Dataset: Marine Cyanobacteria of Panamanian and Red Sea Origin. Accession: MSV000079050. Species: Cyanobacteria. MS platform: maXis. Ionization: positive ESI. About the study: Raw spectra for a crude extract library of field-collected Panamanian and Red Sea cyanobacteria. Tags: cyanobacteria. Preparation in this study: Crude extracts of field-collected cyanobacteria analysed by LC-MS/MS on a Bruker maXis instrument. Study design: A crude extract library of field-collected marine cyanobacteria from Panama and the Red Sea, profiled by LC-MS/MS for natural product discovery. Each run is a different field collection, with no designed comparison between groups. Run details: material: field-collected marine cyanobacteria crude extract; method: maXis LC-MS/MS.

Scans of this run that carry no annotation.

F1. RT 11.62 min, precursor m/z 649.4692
	mz[121.068]=3
	mz[139.075]=2
	mz[149.062]=3
	mz[167.071]=4
	mz[195.064]=7
	mz[196.072]=2
	mz[213.076]=17
	mz[214.079]=3
	mz[305.174]=2
	mz[365.193]=4
	mz[423.196]=4
	mz[425.215]=2
	mz[477.319]=9
	mz[478.319]=3
	mz[535.324]=15
	mz[536.326]=4
	mz[537.340]=8
	mz[538.342]=3
	mz[589.445]=6
	mz[590.446]=3
	mz[647.449]=82
	mz[649.465]=100

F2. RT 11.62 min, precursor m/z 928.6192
	mz[167.094]=4
	mz[280.167]=4
	mz[308.161]=7
	mz[326.176]=10
	mz[344.183]=10
	mz[354.170]=5
	mz[372.181]=20
	mz[373.185]=4
	mz[390.189]=13
	mz[391.194]=8
	mz[408.200]=5
	mz[623.380]=4
	mz[756.458]=5
	mz[757.468]=6
	mz[810.569]=4
	mz[868.589]=17
	mz[869.604]=10
	mz[870.624]=10
	mz[924.617]=4
	mz[925.633]=9
	mz[926.639]=4
	mz[928.610]=100

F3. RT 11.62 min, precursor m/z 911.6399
	mz[293.172]=24
	mz[332.180]=18
	mz[415.225]=40
	mz[433.228]=21
	mz[531.237]=21
	mz[551.262]=21
	mz[563.278]=33
	mz[572.387]=23
	mz[579.262]=30
	mz[589.247]=21
	mz[590.249]=26
	mz[591.254]=44
	mz[604.295]=19
	mz[605.290]=21
	mz[621.266]=47
	mz[636.319]=63
	mz[637.324]=21
	mz[638.268]=21
	mz[639.284]=33
	mz[749.511]=26
	mz[909.643]=23
	mz[911.632]=100

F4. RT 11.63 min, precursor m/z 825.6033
	mz[316.158]=17
	mz[317.225]=15
	mz[332.149]=21
	mz[334.169]=23
	mz[356.148]=11
	mz[371.194]=13
	mz[374.154]=12
	mz[389.211]=10
	mz[417.298]=11
	mz[477.319]=29
	mz[486.271]=12
	mz[486.364]=14
	mz[598.408]=13
	mz[710.537]=14
	mz[718.457]=12
	mz[768.531]=12
	mz[769.536]=12
	mz[770.557]=30
	mz[771.556]=12
	mz[822.528]=11
	mz[822.594]=12
	mz[825.593]=100

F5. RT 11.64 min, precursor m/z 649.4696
	mz[149.060]=7
	mz[167.072]=8
	mz[195.065]=7
	mz[211.058]=4
	mz[213.076]=45
	mz[214.076]=6
	mz[253.062]=3
	mz[305.172]=4
	mz[311.068]=4
	mz[365.192]=9
	mz[407.195]=3
	mz[423.198]=11
	mz[424.199]=4
	mz[477.317]=16
	mz[535.326]=18
	mz[536.323]=6
	mz[537.339]=12
	mz[538.341]=5
	mz[589.445]=20
	mz[590.450]=9
	mz[647.450]=62
	mz[649.463]=100

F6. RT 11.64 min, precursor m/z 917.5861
	mz[551.273]=10
	mz[563.268]=7
	mz[565.238]=6
	mz[566.251]=7
	mz[579.259]=15
	mz[589.246]=13
	mz[590.247]=7
	mz[591.254]=7
	mz[604.294]=10
	mz[621.272]=49
	mz[622.275]=34
	mz[623.273]=7
	mz[636.316]=8
	mz[638.273]=18
	mz[639.281]=36
	mz[640.283]=15
	mz[749.515]=12
	mz[750.518]=8
	mz[899.569]=7
	mz[914.608]=26
	mz[915.619]=21
	mz[917.581]=100

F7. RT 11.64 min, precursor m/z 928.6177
	mz[281.173]=3
	mz[308.149]=3
	mz[326.175]=7
	mz[328.189]=3
	mz[344.184]=5
	mz[349.173]=3
	mz[354.167]=4
	mz[372.178]=12
	mz[373.188]=4
	mz[390.193]=22
	mz[391.191]=4
	mz[408.195]=4
	mz[495.300]=3
	mz[696.433]=4
	mz[757.472]=3
	mz[809.563]=3
	mz[816.488]=3
	mz[817.506]=3
	mz[868.593]=19
	mz[869.594]=5
	mz[870.604]=8
	mz[928.610]=100

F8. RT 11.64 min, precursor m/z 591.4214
	mz[139.074]=6
	mz[159.119]=7
	mz[311.256]=7
	mz[313.271]=7
	mz[317.147]=5
	mz[339.291]=8
	mz[340.299]=5
	mz[499.357]=5
	mz[515.695]=7
	mz[531.410]=6
	mz[589.428]=17
	mz[589.505]=6
	mz[591.420]=100

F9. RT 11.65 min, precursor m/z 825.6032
	mz[189.145]=12
	mz[268.129]=12
	mz[269.169]=12
	mz[317.219]=18
	mz[334.168]=36
	mz[374.160]=13
	mz[389.211]=27
	mz[392.285]=15
	mz[417.300]=16
	mz[477.317]=91
	mz[478.319]=37
	mz[479.321]=12
	mz[486.360]=25
	mz[487.354]=13
	mz[572.389]=12
	mz[653.455]=14
	mz[658.431]=24
	mz[661.460]=12
	mz[768.533]=13
	mz[770.545]=23
	mz[822.630]=20
	mz[825.598]=100

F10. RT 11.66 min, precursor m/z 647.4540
	mz[165.054]=3
	mz[193.051]=4
	mz[211.061]=8
	mz[213.077]=4
	mz[293.060]=3
	mz[303.159]=5
	mz[311.076]=4
	mz[363.177]=4
	mz[391.288]=3
	mz[423.202]=9
	mz[424.200]=3
	mz[425.204]=3
	mz[475.304]=5
	mz[476.304]=4
	mz[477.321]=3
	mz[535.326]=22
	mz[536.327]=6
	mz[587.428]=4
	mz[589.440]=3
	mz[645.404]=4
	mz[645.493]=4
	mz[647.451]=100

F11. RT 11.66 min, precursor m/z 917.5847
	mz[551.264]=15
	mz[552.266]=10
	mz[563.262]=10
	mz[579.260]=25
	mz[580.263]=13
	mz[589.243]=12
	mz[591.265]=9
	mz[592.256]=8
	mz[605.294]=11
	mz[620.263]=8
	mz[621.272]=83
	mz[622.272]=37
	mz[623.276]=13
	mz[638.275]=15
	mz[639.279]=42
	mz[640.284]=25
	mz[749.514]=9
	mz[750.525]=8
	mz[899.558]=12
	mz[914.618]=29
	mz[915.621]=32
	mz[917.579]=100

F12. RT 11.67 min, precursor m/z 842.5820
	mz[272.169]=9
	mz[282.148]=9
	mz[291.117]=7
	mz[291.161]=7
	mz[300.156]=11
	mz[318.170]=13
	mz[328.157]=9
	mz[346.166]=28
	mz[347.167]=8
	mz[364.174]=12
	mz[365.181]=8
	mz[559.303]=6
	mz[670.431]=7
	mz[730.440]=10
	mz[731.475]=7
	mz[775.536]=13
	mz[775.612]=9
	mz[776.535]=9
	mz[782.553]=19
	mz[783.557]=12
	mz[784.551]=6
	mz[842.576]=100

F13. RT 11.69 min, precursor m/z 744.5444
	mz[187.075]=5
	mz[205.086]=6
	mz[215.072]=4
	mz[223.094]=4
	mz[233.080]=5
	mz[251.092]=21
	mz[252.093]=6
	mz[262.144]=5
	mz[269.102]=20
	mz[290.139]=6
	mz[308.150]=10
	mz[460.266]=4
	mz[572.391]=9
	mz[573.392]=5
	mz[575.354]=7
	mz[631.407]=3
	mz[632.413]=8
	mz[684.518]=11
	mz[685.524]=5
	mz[687.482]=11
	mz[742.520]=14
	mz[744.540]=100

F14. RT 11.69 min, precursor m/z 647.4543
	mz[137.060]=3
	mz[149.059]=3
	mz[175.148]=3
	mz[193.049]=3
	mz[194.127]=4
	mz[211.061]=13
	mz[212.063]=3
	mz[213.081]=3
	mz[222.157]=4
	mz[363.175]=10
	mz[423.198]=8
	mz[474.292]=5
	mz[474.301]=4
	mz[475.302]=13
	mz[476.308]=3
	mz[535.323]=6
	mz[536.328]=5
	mz[587.430]=6
	mz[588.436]=4
	mz[645.405]=4
	mz[645.495]=3
	mz[647.450]=100

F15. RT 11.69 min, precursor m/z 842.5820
	mz[254.155]=4
	mz[272.163]=4
	mz[282.149]=7
	mz[300.160]=11
	mz[301.163]=4
	mz[318.170]=10
	mz[328.153]=9
	mz[346.164]=21
	mz[347.170]=3
	mz[364.176]=7
	mz[495.295]=5
	mz[670.429]=8
	mz[671.432]=3
	mz[730.449]=5
	mz[731.453]=3
	mz[775.533]=25
	mz[776.539]=16
	mz[777.535]=4
	mz[782.555]=8
	mz[783.552]=12
	mz[784.566]=3
	mz[842.575]=100

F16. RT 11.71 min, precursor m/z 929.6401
	mz[243.122]=5
	mz[303.175]=7
	mz[326.174]=6
	mz[372.183]=10
	mz[390.193]=14
	mz[433.229]=7
	mz[451.253]=6
	mz[563.374]=6
	mz[653.256]=6
	mz[697.461]=6
	mz[757.499]=10
	mz[808.583]=5
	mz[809.616]=8
	mz[816.502]=5
	mz[847.645]=7
	mz[848.639]=5
	mz[868.588]=8
	mz[869.619]=21
	mz[870.618]=6
	mz[925.624]=5
	mz[926.647]=6
	mz[929.631]=100

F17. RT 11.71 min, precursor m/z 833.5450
	mz[184.073]=29
	mz[231.103]=16
	mz[233.119]=14
	mz[249.114]=25
	mz[259.096]=43
	mz[260.096]=13
	mz[277.107]=86
	mz[282.145]=12
	mz[295.116]=38
	mz[337.123]=13
	mz[346.169]=32
	mz[476.308]=16
	mz[552.267]=14
	mz[553.279]=12
	mz[761.576]=12
	mz[770.573]=14
	mz[775.527]=24
	mz[797.610]=13
	mz[829.596]=34
	mz[830.583]=77
	mz[831.583]=59
	mz[833.535]=100

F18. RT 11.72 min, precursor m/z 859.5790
	mz[146.110]=7
	mz[215.152]=8
	mz[261.109]=9
	mz[305.116]=11
	mz[359.039]=8
	mz[433.237]=9
	mz[492.250]=16
	mz[493.253]=13
	mz[507.238]=9
	mz[580.263]=24
	mz[581.277]=26
	mz[582.276]=19
	mz[691.424]=9
	mz[731.423]=10
	mz[801.547]=25
	mz[855.199]=12
	mz[856.199]=10
	mz[856.584]=16
	mz[857.211]=17
	mz[857.468]=10
	mz[857.582]=11
	mz[859.572]=100

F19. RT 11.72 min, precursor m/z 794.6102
	mz[125.006]=7
	mz[142.104]=7
	mz[184.073]=100
	mz[185.078]=12
	mz[463.184]=7
	mz[685.396]=4
	mz[790.538]=6
	mz[791.529]=6
	mz[791.571]=12
	mz[792.501]=5
	mz[794.599]=53

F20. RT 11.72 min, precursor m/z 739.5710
	mz[205.088]=25
	mz[244.135]=25
	mz[251.095]=62
	mz[262.144]=19
	mz[269.105]=23
	mz[308.148]=64
	mz[309.146]=17
	mz[311.100]=22
	mz[490.331]=17
	mz[518.269]=21
	mz[520.284]=23
	mz[553.372]=19
	mz[572.391]=42
	mz[575.430]=78
	mz[576.436]=33
	mz[630.392]=22
	mz[632.416]=43
	mz[682.493]=49
	mz[684.516]=100
	mz[736.537]=19
	mz[737.502]=20
	mz[737.593]=18

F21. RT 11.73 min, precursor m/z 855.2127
	mz[223.066]=5
	mz[266.998]=4
	mz[281.050]=4
	mz[285.008]=5
	mz[299.062]=5
	mz[300.062]=3
	mz[301.059]=5
	mz[342.023]=4
	mz[355.073]=13
	mz[356.070]=10
	mz[357.067]=8
	mz[361.027]=4
	mz[371.102]=6
	mz[372.102]=11
	mz[373.102]=4
	mz[445.124]=4
	mz[446.117]=7
	mz[447.121]=5
	mz[492.247]=5
	mz[580.266]=4
	mz[581.278]=10
	mz[855.205]=100

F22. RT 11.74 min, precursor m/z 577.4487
	mz[45.071]=7
	mz[295.187]=13
	mz[296.197]=6
	mz[519.202]=8
	mz[535.239]=16
	mz[537.232]=12
	mz[574.457]=7
	mz[575.370]=6
	mz[575.428]=18
	mz[577.443]=100

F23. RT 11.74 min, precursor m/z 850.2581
	mz[223.064]=31
	mz[267.000]=18
	mz[281.052]=33
	mz[285.009]=34
	mz[297.084]=19
	mz[299.063]=36
	mz[300.064]=19
	mz[341.019]=21
	mz[355.070]=100
	mz[356.071]=57
	mz[357.069]=34
	mz[359.029]=34
	mz[371.101]=78
	mz[372.102]=47
	mz[373.097]=36
	mz[429.090]=16
	mz[445.122]=42
	mz[446.121]=28
	mz[447.118]=15
	mz[815.223]=16
	mz[847.555]=16
	mz[850.253]=24

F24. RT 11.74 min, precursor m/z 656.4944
	mz[151.075]=7
	mz[179.073]=15
	mz[197.081]=9
	mz[207.065]=19
	mz[225.076]=42
	mz[320.116]=7
	mz[325.089]=10
	mz[377.195]=10
	mz[388.247]=7
	mz[432.234]=34
	mz[434.249]=13
	mz[435.253]=8
	mz[437.215]=19
	mz[467.332]=16
	mz[489.319]=15
	mz[544.363]=26
	mz[545.362]=10
	mz[546.374]=28
	mz[547.379]=10
	mz[549.340]=58
	mz[601.442]=12
	mz[656.486]=100

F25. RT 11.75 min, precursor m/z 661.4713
	mz[161.060]=3
	mz[179.070]=4
	mz[189.053]=2
	mz[197.080]=2
	mz[207.065]=7
	mz[225.076]=18
	mz[226.078]=3
	mz[265.069]=1
	mz[377.192]=5
	mz[437.216]=5
	mz[438.218]=1
	mz[489.319]=7
	mz[490.321]=2
	mz[546.374]=2
	mz[549.339]=12
	mz[550.343]=4
	mz[551.342]=1
	mz[601.444]=6
	mz[602.444]=2
	mz[658.502]=7
	mz[659.504]=4
	mz[661.466]=100

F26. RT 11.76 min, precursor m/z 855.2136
	mz[149.045]=1
	mz[223.063]=2
	mz[281.049]=2
	mz[282.053]=2
	mz[285.009]=2
	mz[297.080]=1
	mz[299.061]=2
	mz[301.057]=2
	mz[341.017]=1
	mz[355.069]=4
	mz[356.071]=4
	mz[357.068]=2
	mz[359.027]=2
	mz[360.031]=1
	mz[371.101]=4
	mz[372.101]=3
	mz[373.096]=3
	mz[430.086]=1
	mz[445.117]=2
	mz[446.121]=3
	mz[447.118]=2
	mz[855.206]=100

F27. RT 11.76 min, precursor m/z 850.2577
	mz[223.064]=39
	mz[224.063]=10
	mz[267.000]=14
	mz[281.052]=26
	mz[282.051]=12
	mz[285.010]=25
	mz[297.083]=12
	mz[299.061]=47
	mz[341.017]=23
	mz[355.070]=100
	mz[356.070]=31
	mz[357.066]=20
	mz[359.029]=25
	mz[371.102]=72
	mz[372.102]=29
	mz[373.099]=26
	mz[429.088]=17
	mz[445.120]=59
	mz[446.120]=18
	mz[447.120]=14
	mz[847.552]=12
	mz[850.251]=20

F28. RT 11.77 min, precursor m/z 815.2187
	mz[149.046]=13
	mz[151.040]=13
	mz[221.083]=21
	mz[225.044]=13
	mz[239.094]=15
	mz[266.997]=22
	mz[281.050]=21
	mz[285.011]=23
	mz[287.007]=18
	mz[299.059]=43
	mz[313.279]=13
	mz[335.259]=13
	mz[355.071]=100
	mz[356.067]=35
	mz[357.068]=26
	mz[359.028]=15
	mz[360.027]=16
	mz[415.039]=13
	mz[503.106]=19
	mz[505.118]=16
	mz[539.264]=19
	mz[573.495]=13

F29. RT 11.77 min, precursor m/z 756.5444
	mz[184.078]=3
	mz[228.137]=7
	mz[246.150]=5
	mz[256.133]=7
	mz[274.142]=8
	mz[275.143]=3
	mz[284.134]=4
	mz[302.139]=15
	mz[313.274]=4
	mz[320.148]=17
	mz[321.150]=6
	mz[335.258]=3
	mz[342.132]=4
	mz[472.268]=15
	mz[532.290]=6
	mz[584.388]=14
	mz[585.392]=5
	mz[644.410]=8
	mz[696.515]=12
	mz[697.522]=5
	mz[754.566]=4
	mz[756.537]=100

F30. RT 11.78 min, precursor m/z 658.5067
	mz[133.065]=3
	mz[161.059]=9
	mz[179.071]=17
	mz[189.054]=10
	mz[197.082]=6
	mz[207.066]=33
	mz[225.077]=100
	mz[226.079]=9
	mz[243.086]=5
	mz[377.194]=17
	mz[437.215]=11
	mz[489.320]=48
	mz[490.322]=10
	mz[544.365]=4
	mz[546.377]=9
	mz[547.381]=3
	mz[549.341]=32
	mz[550.342]=10
	mz[601.444]=43
	mz[602.446]=10
	mz[656.485]=8
	mz[658.502]=31

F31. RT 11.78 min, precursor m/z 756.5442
	mz[228.141]=2
	mz[246.150]=5
	mz[256.133]=5
	mz[274.144]=8
	mz[302.139]=8
	mz[317.172]=5
	mz[320.150]=24
	mz[321.149]=4
	mz[335.260]=2
	mz[338.166]=2
	mz[360.140]=3
	mz[472.268]=5
	mz[473.270]=5
	mz[584.393]=12
	mz[585.398]=6
	mz[644.416]=8
	mz[645.416]=3
	mz[696.517]=10
	mz[697.521]=5
	mz[712.378]=2
	mz[752.540]=2
	mz[756.538]=100

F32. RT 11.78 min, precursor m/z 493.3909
	mz[223.121]=3
	mz[269.133]=5
	mz[381.261]=12
	mz[382.267]=4
	mz[490.811]=5
	mz[493.387]=100

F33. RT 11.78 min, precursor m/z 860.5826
	mz[179.076]=7
	mz[402.194]=9
	mz[434.250]=7
	mz[492.255]=24
	mz[493.257]=13
	mz[508.233]=7
	mz[521.255]=13
	mz[522.242]=11
	mz[580.263]=13
	mz[581.279]=74
	mz[582.273]=18
	mz[662.467]=9
	mz[663.466]=8
	mz[689.427]=7
	mz[775.530]=11
	mz[801.564]=11
	mz[856.207]=41
	mz[857.203]=93
	mz[857.579]=7
	mz[858.203]=100
	mz[858.516]=9
	mz[860.576]=40

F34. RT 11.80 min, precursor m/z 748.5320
	mz[182.080]=16
	mz[200.087]=10
	mz[205.089]=9
	mz[229.144]=10
	mz[233.084]=27
	mz[251.092]=39
	mz[252.097]=11
	mz[302.138]=9
	mz[312.143]=9
	mz[320.150]=16
	mz[424.268]=14
	mz[442.281]=14
	mz[554.405]=12
	mz[576.394]=21
	mz[666.528]=11
	mz[687.473]=14
	mz[688.518]=28
	mz[709.370]=13
	mz[711.381]=10
	mz[745.537]=11
	mz[746.529]=9
	mz[748.528]=100

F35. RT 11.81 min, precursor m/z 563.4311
	mz[180.096]=7
	mz[280.307]=9
	mz[282.282]=9
	mz[293.167]=6
	mz[327.198]=7
	mz[409.925]=9
	mz[419.182]=10
	mz[449.281]=9
	mz[451.306]=16
	mz[523.214]=6
	mz[561.343]=10
	mz[561.396]=32
	mz[563.428]=100

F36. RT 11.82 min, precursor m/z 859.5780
	mz[122.092]=9
	mz[492.254]=38
	mz[493.253]=21
	mz[494.265]=7
	mz[496.269]=7
	mz[507.237]=18
	mz[508.237]=11
	mz[520.252]=11
	mz[521.257]=17
	mz[522.261]=7
	mz[524.262]=7
	mz[580.267]=19
	mz[581.275]=68
	mz[582.279]=30
	mz[583.267]=9
	mz[689.431]=8
	mz[773.563]=7
	mz[775.537]=8
	mz[800.546]=8
	mz[856.222]=7
	mz[857.210]=11
	mz[859.571]=100

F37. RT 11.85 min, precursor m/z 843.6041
	mz[282.151]=10
	mz[300.166]=5
	mz[323.163]=8
	mz[328.156]=6
	mz[346.164]=18
	mz[347.166]=13
	mz[364.174]=5
	mz[417.275]=8
	mz[435.283]=5
	mz[558.301]=4
	mz[649.475]=6
	mz[731.477]=5
	mz[732.482]=5
	mz[736.426]=5
	mz[761.601]=9
	mz[775.516]=5
	mz[782.554]=10
	mz[783.582]=27
	mz[784.579]=7
	mz[840.594]=5
	mz[841.681]=5
	mz[843.596]=100

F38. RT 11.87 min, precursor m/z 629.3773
	mz[204.111]=8
	mz[405.276]=11
	mz[557.447]=6
	mz[589.044]=8
	mz[626.406]=7
	mz[626.475]=10
	mz[629.372]=100

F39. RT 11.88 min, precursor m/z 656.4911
	mz[179.068]=11
	mz[207.071]=11
	mz[225.073]=42
	mz[225.120]=14
	mz[320.112]=15
	mz[355.211]=16
	mz[376.231]=11
	mz[377.204]=12
	mz[416.238]=10
	mz[432.233]=57
	mz[433.246]=11
	mz[434.249]=34
	mz[437.223]=11
	mz[544.371]=25
	mz[545.364]=21
	mz[546.379]=50
	mz[547.379]=12
	mz[549.345]=21
	mz[601.437]=19
	mz[653.428]=10
	mz[654.609]=16
	mz[656.486]=100

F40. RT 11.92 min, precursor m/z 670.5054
	mz[177.088]=4
	mz[283.271]=5
	mz[316.109]=5
	mz[334.130]=8
	mz[428.234]=4
	mz[446.253]=16
	mz[447.247]=6
	mz[558.378]=37
	mz[559.375]=16
	mz[608.385]=5
	mz[629.370]=6
	mz[668.528]=3
	mz[668.587]=3
	mz[670.500]=100

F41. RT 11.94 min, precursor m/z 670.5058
	mz[204.137]=1
	mz[283.263]=1
	mz[311.298]=2
	mz[316.118]=1
	mz[317.117]=1
	mz[334.128]=4
	mz[335.127]=1
	mz[419.256]=1
	mz[428.241]=3
	mz[429.241]=2
	mz[446.251]=16
	mz[447.255]=7
	mz[448.255]=2
	mz[558.378]=24
	mz[559.228]=1
	mz[559.378]=11
	mz[560.389]=2
	mz[666.641]=1
	mz[667.463]=1
	mz[670.502]=100

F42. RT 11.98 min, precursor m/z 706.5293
	mz[144.099]=13
	mz[236.150]=34
	mz[356.058]=7
	mz[374.069]=8
	mz[427.230]=5
	mz[428.333]=13
	mz[429.328]=6
	mz[446.347]=100
	mz[447.350]=21
	mz[482.393]=17
	mz[492.355]=8
	mz[500.398]=29
	mz[501.412]=6
	mz[514.409]=5
	mz[575.438]=6
	mz[703.518]=11
	mz[703.672]=6
	mz[704.495]=5
	mz[706.527]=20

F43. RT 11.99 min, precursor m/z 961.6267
	mz[303.118]=17
	mz[321.136]=10
	mz[322.142]=11
	mz[349.131]=41
	mz[351.130]=9
	mz[360.181]=12
	mz[367.135]=13
	mz[377.199]=10
	mz[388.176]=11
	mz[405.199]=9
	mz[406.179]=10
	mz[423.195]=15
	mz[655.250]=11
	mz[787.505]=12
	mz[789.462]=10
	mz[898.629]=10
	mz[901.600]=9
	mz[902.614]=12
	mz[957.673]=15
	mz[958.663]=86
	mz[959.660]=69
	mz[961.625]=100

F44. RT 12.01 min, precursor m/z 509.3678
	mz[97.066]=8
	mz[171.121]=9
	mz[312.133]=8
	mz[463.256]=8
	mz[485.839]=6
	mz[507.331]=10
	mz[507.421]=6
	mz[509.366]=100

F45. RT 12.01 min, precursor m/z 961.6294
	mz[258.117]=9
	mz[314.169]=8
	mz[321.137]=11
	mz[349.129]=45
	mz[350.131]=10
	mz[367.140]=9
	mz[405.183]=10
	mz[406.187]=9
	mz[786.507]=10
	mz[789.487]=12
	mz[839.621]=10
	mz[898.641]=13
	mz[899.636]=9
	mz[901.602]=9
	mz[902.600]=8
	mz[957.652]=18
	mz[958.218]=10
	mz[958.664]=100
	mz[959.206]=8
	mz[959.546]=8
	mz[959.668]=68
	mz[961.623]=99

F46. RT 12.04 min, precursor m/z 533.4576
	mz[279.233]=5
	mz[374.965]=6
	mz[395.167]=6
	mz[531.355]=13
	mz[533.456]=100

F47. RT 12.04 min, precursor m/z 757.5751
	mz[184.076]=6
	mz[225.044]=5
	mz[236.149]=7
	mz[285.015]=4
	mz[306.196]=6
	mz[320.137]=6
	mz[371.101]=5
	mz[372.109]=4
	mz[403.259]=6
	mz[431.261]=8
	mz[432.238]=6
	mz[500.390]=5
	mz[515.384]=9
	mz[516.380]=10
	mz[517.384]=5
	mz[584.415]=5
	mz[645.443]=24
	mz[646.456]=9
	mz[647.452]=5
	mz[719.505]=5
	mz[755.569]=4
	mz[757.569]=100

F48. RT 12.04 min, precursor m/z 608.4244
	mz[337.103]=8
	mz[355.064]=6
	mz[605.367]=6
	mz[605.425]=20
	mz[606.428]=11
	mz[606.479]=10
	mz[608.421]=100

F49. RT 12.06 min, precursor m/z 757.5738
	mz[225.044]=5
	mz[251.122]=4
	mz[299.064]=6
	mz[306.205]=4
	mz[355.075]=4
	mz[371.095]=4
	mz[431.252]=11
	mz[432.235]=10
	mz[433.233]=4
	mz[515.383]=25
	mz[516.382]=11
	mz[533.319]=8
	mz[543.373]=6
	mz[544.364]=4
	mz[562.408]=4
	mz[627.434]=5
	mz[628.434]=4
	mz[645.444]=31
	mz[646.445]=12
	mz[647.454]=4
	mz[691.526]=7
	mz[757.570]=100

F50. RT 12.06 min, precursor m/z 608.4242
	mz[265.200]=8
	mz[567.007]=7
	mz[605.348]=5
	mz[605.422]=6
	mz[606.376]=5
	mz[606.426]=7
	mz[608.418]=100

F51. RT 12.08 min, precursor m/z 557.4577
	mz[222.232]=5
	mz[279.224]=7
	mz[295.047]=5
	mz[555.340]=5
	mz[555.475]=4
	mz[557.454]=100

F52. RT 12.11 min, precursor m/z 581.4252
	mz[109.102]=5
	mz[129.989]=4
	mz[180.099]=9
	mz[181.104]=3
	mz[226.183]=5
	mz[311.310]=3
	mz[312.168]=4
	mz[313.180]=14
	mz[341.214]=6
	mz[578.436]=9
	mz[578.589]=4
	mz[578.723]=5
	mz[579.453]=3
	mz[579.508]=5
	mz[581.422]=100

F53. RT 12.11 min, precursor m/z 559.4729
	mz[104.999]=4
	mz[279.233]=9
	mz[473.348]=4
	mz[515.313]=4
	mz[557.453]=37
	mz[559.471]=100

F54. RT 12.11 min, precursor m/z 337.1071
	mz[121.106]=9
	mz[294.184]=7
	mz[320.287]=7
	mz[335.183]=6
	mz[335.221]=8
	mz[335.294]=7
	mz[337.107]=100

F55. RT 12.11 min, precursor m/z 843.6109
	mz[301.108]=8
	mz[305.152]=13
	mz[435.288]=6
	mz[519.335]=6
	mz[519.419]=6
	mz[564.243]=16
	mz[565.236]=6
	mz[601.413]=9
	mz[671.444]=10
	mz[672.449]=5
	mz[731.479]=10
	mz[761.598]=11
	mz[775.545]=12
	mz[776.530]=9
	mz[778.562]=5
	mz[783.574]=21
	mz[785.590]=10
	mz[820.575]=8
	mz[840.650]=5
	mz[841.582]=6
	mz[841.677]=6
	mz[843.609]=100

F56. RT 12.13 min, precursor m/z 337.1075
	mz[170.970]=6
	mz[321.285]=4
	mz[335.183]=11
	mz[335.222]=5
	mz[337.105]=100

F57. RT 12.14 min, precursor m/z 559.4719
	mz[505.333]=8
	mz[513.326]=8
	mz[556.394]=5
	mz[557.443]=30
	mz[559.467]=100

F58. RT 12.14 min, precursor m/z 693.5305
	mz[139.082]=5
	mz[184.071]=5
	mz[249.215]=7
	mz[311.293]=25
	mz[311.346]=8
	mz[312.297]=11
	mz[370.303]=7
	mz[411.270]=7
	mz[412.280]=10
	mz[679.391]=4
	mz[690.250]=8
	mz[690.461]=6
	mz[690.498]=7
	mz[691.461]=13
	mz[691.496]=8
	mz[691.581]=5
	mz[691.620]=7
	mz[693.527]=100

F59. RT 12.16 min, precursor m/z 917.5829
	mz[561.248]=7
	mz[565.249]=7
	mz[578.243]=10
	mz[579.260]=16
	mz[580.260]=9
	mz[581.268]=7
	mz[588.242]=6
	mz[589.240]=6
	mz[591.256]=10
	mz[621.270]=44
	mz[622.272]=21
	mz[624.259]=8
	mz[637.314]=6
	mz[638.273]=11
	mz[639.280]=49
	mz[640.282]=19
	mz[641.278]=7
	mz[751.532]=13
	mz[900.554]=6
	mz[914.620]=9
	mz[915.616]=8
	mz[917.579]=100

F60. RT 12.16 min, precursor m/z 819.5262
	mz[219.211]=4
	mz[222.053]=3
	mz[259.085]=4
	mz[313.266]=3
	mz[316.200]=6
	mz[495.293]=14
	mz[497.301]=17
	mz[498.317]=7
	mz[750.055]=4
	mz[751.532]=100
	mz[752.541]=35
	mz[752.659]=5
	mz[752.700]=4
	mz[753.532]=15
	mz[757.504]=3
	mz[773.506]=6
	mz[774.521]=9
	mz[776.503]=4
	mz[815.573]=4
	mz[816.580]=7
	mz[817.578]=5
	mz[817.690]=3

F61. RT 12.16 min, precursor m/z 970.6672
	mz[235.165]=7
	mz[336.155]=7
	mz[354.171]=7
	mz[372.188]=15
	mz[373.179]=8
	mz[396.935]=7
	mz[400.177]=6
	mz[401.174]=6
	mz[418.186]=16
	mz[419.187]=10
	mz[475.242]=10
	mz[599.257]=7
	mz[752.511]=6
	mz[858.575]=8
	mz[859.543]=8
	mz[910.636]=24
	mz[911.655]=8
	mz[967.570]=7
	mz[967.625]=7
	mz[967.693]=10
	mz[968.680]=9
	mz[970.658]=100

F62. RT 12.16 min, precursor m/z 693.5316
	mz[184.075]=5
	mz[311.292]=13
	mz[369.230]=5
	mz[411.262]=7
	mz[432.331]=6
	mz[441.264]=6
	mz[690.493]=9
	mz[691.444]=5
	mz[691.489]=8
	mz[693.526]=100

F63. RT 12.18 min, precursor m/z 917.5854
	mz[552.275]=4
	mz[561.251]=8
	mz[578.255]=8
	mz[579.262]=24
	mz[580.261]=8
	mz[589.250]=4
	mz[590.250]=6
	mz[592.264]=4
	mz[604.295]=5
	mz[607.258]=8
	mz[621.274]=65
	mz[622.277]=19
	mz[623.259]=9
	mz[638.275]=15
	mz[639.282]=55
	mz[640.287]=16
	mz[641.291]=7
	mz[751.535]=6
	mz[886.559]=4
	mz[899.568]=5
	mz[914.611]=5
	mz[917.579]=100
